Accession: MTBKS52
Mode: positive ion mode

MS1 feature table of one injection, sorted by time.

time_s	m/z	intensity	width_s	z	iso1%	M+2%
965	569.601	2.0e1	5	-	-	-
965	584.620	2.0e1	6	-	-	-
965	533.369	2.0e1	5	-	-	-
965	483.453	1.2e1	8	-	-	-
965	327.262	1.0e1	6	-	-	-
966	638.656	4.3e1	4	-	-	-
966	553.551	3.4e1	10	-	-	-
966	589.558	2.9e1	9	-	-	-
966	680.702	2.4e1	4	-	-	-
966	535.498	2.1e1	6	-	-	-
966	110.021	2.1e1	9	-	-	-
966	217.109	2.0e1	7	-	-	-
966	492.460	1.5e1	9	-	-	-
966	391.294	1.4e1	5	-	-	-
966	115.966	1.3e1	6	-	-	-
966	513.520	1.2e1	5	-	-	-
966	141.000	3.9e1	13	-	-	-
966	678.682	3.7e1	4	-	-	-
966	670.635	2.8e1	3	-	-	-
966	601.550	2.7e1	4	-	-	-
966	498.506	2.4e1	7	-	-	-
966	664.472	1.4e1	3	-	-	-
966	938.603	1.3e1	7	-	-	-
967	534.512	3.4e1	6	-	-	-
967	635.629	3.3e1	6	-	-	-
967	704.703	2.9e1	7	-	-	-
967	570.589	2.5e1	3	-	-	-
967	523.516	2.2e1	9	-	-	-
967	782.578	2.1e1	8	-	-	-
967	734.739	1.8e1	9	-	-	-
967	684.648	1.7e1	4	-	-	-
967	149.029	1.6e1	7	-	-	-
967	646.629	5.2e1	15	-	-	-
967	406.333	4.9e1	19	-	-	-
967	125.974	9.1e0	4	-	-	-
967	314.255	9.1e0	6	-	-	-
968	623.628	3.8e1	6	-	-	-
968	688.680	3.2e1	10	-	-	-
968	672.645	3.2e1	15	-	-	-
968	223.992	2.8e1	12	-	-	-
968	541.561	2.3e1	8	-	-	-
968	559.496	2.1e1	7	-	-	-
968	577.386	1.9e1	4	-	-	-
968	145.955	1.8e1	9	-	-	-
968	624.651	5.1e1	9	-	-	-
968	660.643	4.3e1	12	-	-	-
968	642.615	3.5e1	6	-	-	-
968	508.487	3.0e1	13	-	-	-
968	401.291	2.6e1	6	-	-	-
968	313.238	2.4e1	5	-	-	-
968	533.361	1.8e1	4	-	-	-
968	371.284	1.7e1	3	-	-	-
968	102.091	1.5e1	12	-	-	-
968	171.152	1.0e1	4	-	-	-
969	662.663	5.1e1	9	-	-	-
969	616.584	4.5e1	13	-	-	-
969	674.669	3.9e1	10	-	-	-
969	548.531	3.7e1	4	-	-	-
969	243.887	2.8e1	8	-	-	-
969	136.026	2.0e1	4	-	-	-
969	510.508	4.3e1	19	-	-	-
969	603.563	3.4e1	5	-	-	-
969	609.608	3.3e1	8	-	-	-
969	565.559	3.2e1	9	-	-	-
969	758.758	1.1e1	5	-	-	-
970	184.992	5.3e1	14	-	-	-
970	554.574	4.8e1	7	-	-	-
970	635.636	3.8e1	6	-	-	-
970	534.501	3.5e1	3	-	-	-
970	656.614	2.7e1	11	-	-	-
970	640.578	2.2e1	6	-	-	-
970	528.425	2.0e1	4	-	-	-
970	466.428	1.8e1	6	-	-	-
970	443.345	1.7e1	8	-	-	-
970	694.720	1.7e1	8	-	-	-
970	577.397	1.7e1	3	-	-	-
970	473.351	1.5e1	5	-	-	-
970	105.956	1.3e1	5	-	-	-
970	124.090	1.3e1	11	-	-	-
970	605.586	4.0e1	25	-	-	-
970	549.524	2.9e1	13	-	-	-
970	629.582	2.6e1	4	-	-	-
970	484.490	2.1e1	5	-	-	-
970	407.343	1.9e1	4	-	-	-
970	100.013	1.3e1	11	-	-	-
971	562.536	4.6e1	9	-	-	-
971	588.560	4.1e1	7	-	-	-
971	522.508	3.8e1	5	-	-	-
971	561.520	2.4e1	7	-	-	-
971	555.569	2.3e1	6	-	-	-
971	659.640	2.3e1	6	-	-	-
971	707.708	1.7e1	7	-	-	-
971	524.523	4.8e1	10	1	53	-
971	614.571	4.3e1	10	-	-	-
971	633.619	3.4e1	11	-	-	-
971	639.659	2.4e1	6	-	-	-
971	665.687	2.1e1	10	-	-	-
971	141.990	1.9e1	4	-	-	-
971	673.649	1.9e1	4	-	-	-
971	728.705	1.7e1	6	-	-	-
971	597.628	1.5e1	4	-	-	-
971	505.444	1.4e1	4	-	-	-
971	327.255	1.2e1	5	-	-	-
972	610.629	5.0e1	10	-	-	-
972	617.576	3.5e1	9	-	-	-
972	619.610	3.4e1	13	-	-	-
972	569.591	3.0e1	10	-	-	-
972	532.490	2.3e1	13	-	-	-
972	399.311	2.2e1	3	-	-	-
972	649.444	1.3e1	4	-	-	-
972	668.637	2.5e1	6	-	-	-
972	716.713	2.2e1	4	-	-	-
973	624.641	5.2e1	10	-	-	-
973	650.661	4.5e1	4	-	-	-
973	638.666	3.9e1	5	-	-	-
973	674.657	3.2e1	8	-	-	-
973	313.232	2.5e1	3	-	-	-
973	619.444	2.1e1	4	-	-	-
973	110.018	1.8e1	9	-	-	-
973	335.284	1.5e1	3	-	-	-
973	577.555	3.5e1	9	-	-	-
973	520.497	2.7e1	6	-	-	-
973	612.654	1.6e1	6	-	-	-
973	639.548	1.5e1	3	-	-	-
974	567.422	5.0e1	4	-	-	-
974	601.438	4.8e1	4	-	-	-
974	648.649	4.7e1	9	-	-	-
974	609.625	3.4e1	4	-	-	-
974	631.593	3.2e1	16	-	-	-
974	670.637	2.6e1	4	-	-	-
974	186.981	2.1e1	4	-	-	-
974	339.348	2.0e1	10	-	-	-
974	609.387	1.0e1	6	-	-	-
974	622.624	5.2e1	5	-	-	-
974	554.565	5.0e1	7	-	-	-
974	510.501	3.3e1	4	-	-	-
974	494.476	2.0e1	6	-	-	-
974	544.489	1.1e1	4	-	-	-
975	616.579	4.9e1	10	-	-	-
975	621.609	3.7e1	14	-	-	-
975	401.298	3.0e1	3	-	-	-
975	692.694	3.0e1	6	-	-	-
975	647.634	2.7e1	9	-	-	-
975	313.247	2.6e1	5	-	-	-
975	535.506	2.5e1	8	-	-	-
975	642.220	1.5e1	4	-	-	-
975	366.322	1.3e1	4	-	-	-
976	579.569	4.2e1	10	-	-	-
976	678.681	3.6e1	8	-	-	-
976	570.602	3.6e1	10	-	-	-
976	611.641	2.8e1	6	-	-	-
976	587.527	2.2e1	8	-	-	-
976	217.112	1.7e1	9	-	-	-
976	938.606	1.1e1	5	-	-	-
976	634.624	4.6e1	7	-	-	-
976	560.519	3.2e1	13	-	-	-
976	603.574	3.0e1	8	-	-	-
976	780.565	2.5e1	7	-	-	-
976	413.275	2.5e1	4	-	-	-
976	628.200	2.4e1	3	-	-	-
976	496.495	2.3e1	3	-	-	-
976	385.294	2.2e1	4	-	-	-
976	112.090	2.1e1	5	-	-	-
976	556.591	1.8e1	3	-	-	-
976	528.563	1.4e1	4	-	-	-
976	932.634	1.3e1	4	-	-	-
976	171.148	9.1e0	6	-	-	-
977	548.527	3.7e1	11	-	-	-
977	223.996	2.0e1	7	-	-	-
977	661.640	1.9e1	4	-	-	-
977	669.620	1.7e1	6	-	-	-
977	284.919	1.3e1	13	-	-	-
977	607.598	3.9e1	21	-	-	-
977	623.638	3.6e1	13	-	-	-
977	508.494	3.0e1	8	-	-	-
977	549.517	2.8e1	7	-	-	-
977	520.491	2.6e1	7	-	-	-
977	498.511	2.0e1	4	-	-	-
977	640.571	1.9e1	4	-	-	-
977	500.521	1.6e1	5	-	-	-
977	726.646	1.6e1	6	-	-	-
977	928.261	1.5e1	10	-	-	-
977	655.597	1.5e1	4	-	-	-
977	250.181	1.3e1	6	-	-	-
978	406.340	4.8e1	3	-	-	-
978	588.550	4.3e1	12	1	60	-
978	693.692	1.7e1	4	-	-	-
978	686.674	1.7e1	4	-	-	-
978	744.729	1.7e1	5	-	-	-
978	774.583	1.6e1	6	-	-	-
978	363.313	1.2e1	3	-	-	-
978	581.584	4.8e1	14	-	-	-
978	536.515	4.2e1	10	-	-	-
978	591.567	3.6e1	7	-	-	-
978	621.619	3.5e1	3	-	-	-
978	593.594	3.4e1	6	-	-	-
978	642.600	3.3e1	11	-	-	-
978	719.703	1.7e1	3	-	-	-
978	440.366	1.5e1	5	-	-	-
978	531.464	1.5e1	4	-	-	-
978	335.292	1.3e1	8	-	-	-
978	228.201	1.1e1	5	-	-	-
978	482.833	1.0e1	4	-	-	-
979	567.564	4.8e1	6	-	-	-
979	662.656	4.4e1	5	-	-	-
979	443.338	2.9e1	11	-	-	-
979	659.615	2.7e1	5	-	-	-
979	684.658	2.3e1	8	-	-	-
979	561.510	2.1e1	6	-	-	-
979	675.659	2.0e1	8	-	-	-
979	327.257	1.5e1	2	-	-	-
979	113.019	1.2e1	4	-	-	-
979	938.594	1.1e1	4	-	-	-
979	605.574	4.1e1	5	-	-	-
979	641.601	1.9e1	6	-	-	-
979	722.735	1.6e1	4	-	-	-
979	781.568	1.4e1	4	-	-	-
979	577.395	1.3e1	6	-	-	-
980	622.634	5.3e1	7	-	-	-
980	602.566	4.3e1	20	-	-	-
980	510.502	3.6e1	5	-	-	-
980	524.514	3.6e1	8	-	-	-
980	413.280	2.9e1	4	-	-	-
980	103.960	2.9e1	63	-	-	-
980	140.997	2.4e1	6	-	-	-
980	751.529	2.2e1	8	-	-	-
980	544.485	1.9e1	3	-	-	-
980	670.624	1.7e1	3	-	-	-
980	410.356	1.3e1	8	-	-	-
980	483.481	1.0e1	4	-	-	-
980	582.593	4.9e1	3	-	-	-
980	563.535	3.1e1	3	-	-	-
980	609.623	3.0e1	7	-	-	-
980	654.581	2.5e1	4	-	-	-
980	547.501	2.4e1	10	-	-	-
980	724.705	2.0e1	4	-	-	-
980	573.513	1.9e1	3	-	-	-
980	145.963	1.8e1	5	-	-	-
980	493.456	1.1e1	6	-	-	-
981	143.962	3.1e1	4	-	-	-
981	710.673	1.8e1	7	-	-	-
981	102.078	1.8e1	4	-	-	-
981	453.794	1.4e1	3	-	-	-
981	596.609	4.9e1	23	-	-	-
981	619.602	3.6e1	8	-	-	-
981	617.578	3.3e1	5	-	-	-
981	649.634	3.2e1	3	-	-	-
981	565.557	3.2e1	6	-	-	-
981	184.993	3.1e1	8	-	-	-
981	399.317	2.9e1	10	-	-	-
981	674.660	2.9e1	15	-	-	-
981	485.378	2.5e1	4	-	-	-
981	571.491	2.1e1	8	-	-	-
981	532.494	1.6e1	5	-	-	-
981	424.363	1.3e1	6	-	-	-
982	313.239	2.8e1	5	-	-	-
982	583.603	1.9e1	4	-	-	-
982	136.026	1.8e1	11	-	-	-
982	681.706	1.5e1	6	-	-	-
982	115.968	9.1e0	3	-	-	-
982	623.624	3.6e1	4	-	-	-
982	560.523	3.0e1	5	-	-	-
982	601.542	2.9e1	8	-	-	-
982	445.333	2.3e1	8	-	-	-
982	584.610	2.1e1	4	-	-	-
982	719.557	1.5e1	5	-	-	-
983	551.530	3.5e1	9	-	-	-
983	569.588	2.5e1	5	-	-	-
983	553.564	1.9e1	3	-	-	-
983	613.548	2.2e1	9	-	-	-
983	518.480	1.8e1	5	-	-	-
983	440.362	1.8e1	8	-	-	-
983	145.958	1.6e1	5	-	-	-
984	658.631	3.7e1	5	-	-	-
984	182.193	3.5e1	18	-	-	-
984	678.691	3.4e1	4	-	-	-
984	649.647	3.1e1	5	-	-	-
984	670.618	3.1e1	4	-	-	-
984	637.647	3.1e1	4	-	-	-
984	631.604	2.5e1	4	-	-	-
984	385.297	2.5e1	4	-	-	-
984	701.654	1.9e1	5	-	-	-
984	484.490	1.6e1	3	-	-	-
984	335.286	1.2e1	4	-	-	-
984	575.526	3.6e1	7	-	-	-
984	686.657	2.6e1	7	-	-	-
984	542.565	1.7e1	5	-	-	-
984	500.404	9.1e0	4	-	-	-
985	646.630	4.4e1	17	-	-	-
985	610.629	4.4e1	10	-	-	-
985	652.675	3.7e1	4	-	-	-
985	560.516	2.8e1	4	-	-	-
985	112.092	2.7e1	8	-	-	-
985	558.507	2.5e1	13	-	-	-
985	508.483	2.5e1	8	-	-	-
985	651.665	2.4e1	9	-	-	-
985	544.479	1.8e1	3	-	-	-
985	102.091	1.6e1	6	-	-	-
985	552.546	5.1e1	6	-	-	-
985	565.553	3.7e1	6	-	-	-
985	614.560	3.6e1	6	-	-	-
985	525.520	2.8e1	5	-	-	-
985	141.001	2.3e1	7	-	-	-
985	273.176	2.2e1	8	-	-	-
985	141.986	2.0e1	9	-	-	-
985	533.379	1.5e1	3	-	-	-
985	408.363	1.0e1	5	-	-	-
985	527.545	1.0e1	4	-	-	-
985	586.428	1.0e1	4	-	-	-
986	634.627	5.2e1	8	-	-	-
986	582.601	5.1e1	20	-	-	-
986	660.649	4.0e1	7	-	-	-
986	688.673	3.0e1	7	-	-	-
986	663.495	2.8e1	5	-	-	-
986	413.270	2.5e1	5	-	-	-
986	659.646	2.3e1	5	-	-	-
986	504.439	1.8e1	6	-	-	-
986	568.585	5.0e1	14	-	-	-
986	510.513	3.2e1	7	-	-	-
986	143.964	3.2e1	11	-	-	-
986	561.524	2.7e1	4	-	-	-
986	570.602	2.4e1	5	-	-	-
986	528.425	2.0e1	7	-	-	-
986	794.564	1.3e1	3	-	-	-
986	170.097	1.1e1	4	-	-	-
987	406.341	3.7e1	8	-	-	-
987	588.557	3.5e1	4	-	-	-
987	609.627	2.8e1	4	-	-	-
987	498.510	2.5e1	6	-	-	-
987	686.674	2.5e1	5	-	-	-
987	629.585	2.5e1	10	-	-	-
987	487.374	2.4e1	8	-	-	-
987	719.696	2.1e1	3	-	-	-
987	569.604	2.0e1	6	-	-	-
987	708.609	1.7e1	5	-	-	-
987	532.501	1.6e1	9	-	-	-
987	407.333	1.6e1	10	-	-	-
987	519.471	1.2e1	5	-	-	-
987	112.518	1.2e1	2	-	-	-
987	366.325	1.0e1	7	-	-	-
987	757.668	9.6e0	5	-	-	-
987	676.664	3.8e1	8	-	-	-
987	577.546	3.6e1	13	-	-	-
987	579.565	3.3e1	6	-	-	-
987	534.499	2.7e1	4	-	-	-
987	497.486	1.5e1	5	-	-	-
987	639.674	1.5e1	5	-	-	-
987	795.551	1.1e1	5	-	-	-
987	358.262	9.6e0	6	-	-	-
988	624.650	4.7e1	15	-	-	-
988	559.491	2.6e1	4	-	-	-
988	141.961	1.4e1	4	-	-	-
988	514.536	1.3e1	4	-	-	-
988	632.607	4.9e1	4	-	-	-
988	523.504	2.3e1	14	-	-	-
988	750.542	2.3e1	5	-	-	-
988	341.273	2.1e1	3	-	-	-
988	492.455	1.3e1	5	-	-	-
989	406.334	4.3e1	5	-	-	-
989	589.550	3.1e1	6	-	-	-
989	647.625	2.8e1	5	-	-	-
989	661.633	2.6e1	11	-	-	-
989	716.708	2.2e1	5	-	-	-
989	526.440	2.0e1	4	-	-	-
989	590.563	4.8e1	5	-	-	-
989	621.620	3.2e1	3	-	-	-
989	814.526	3.0e1	2	-	-	-
989	643.587	2.5e1	3	-	-	-
989	663.667	2.0e1	4	-	-	-
989	679.701	1.7e1	7	-	-	-
989	927.251	1.4e1	5	-	-	-
989	481.457	1.3e1	6	-	-	-
989	513.407	1.0e1	5	-	-	-
990	588.545	4.2e1	6	-	-	-
990	401.293	3.2e1	9	-	-	-
990	626.561	2.6e1	4	-	-	-
990	645.608	2.4e1	4	-	-	-
990	560.524	2.3e1	4	-	-	-
990	612.644	2.1e1	4	-	-	-
990	102.096	1.3e1	9	-	-	-
990	636.654	5.2e1	3	-	-	-
990	564.553	5.0e1	18	-	-	-
990	650.654	4.1e1	4	-	-	-
990	603.571	3.1e1	10	-	-	-
990	631.589	3.0e1	6	-	-	-
990	397.334	2.1e1	5	-	-	-
990	638.224	2.0e1	5	-	-	-
990	808.549	1.9e1	5	-	-	-
990	639.209	1.8e1	4	-	-	-
990	482.477	1.8e1	4	-	-	-
990	542.436	1.3e1	5	-	-	-
991	600.542	3.5e1	3	-	-	-
991	429.322	2.8e1	3	-	-	-
991	625.535	1.4e1	4	-	-	-
991	640.696	1.2e1	7	-	-	-
991	638.662	4.5e1	16	-	-	-
991	386.297	1.3e1	7	-	-	-
992	632.620	4.8e1	9	-	-	-
992	596.609	4.5e1	6	-	-	-
992	595.594	3.4e1	10	-	-	-
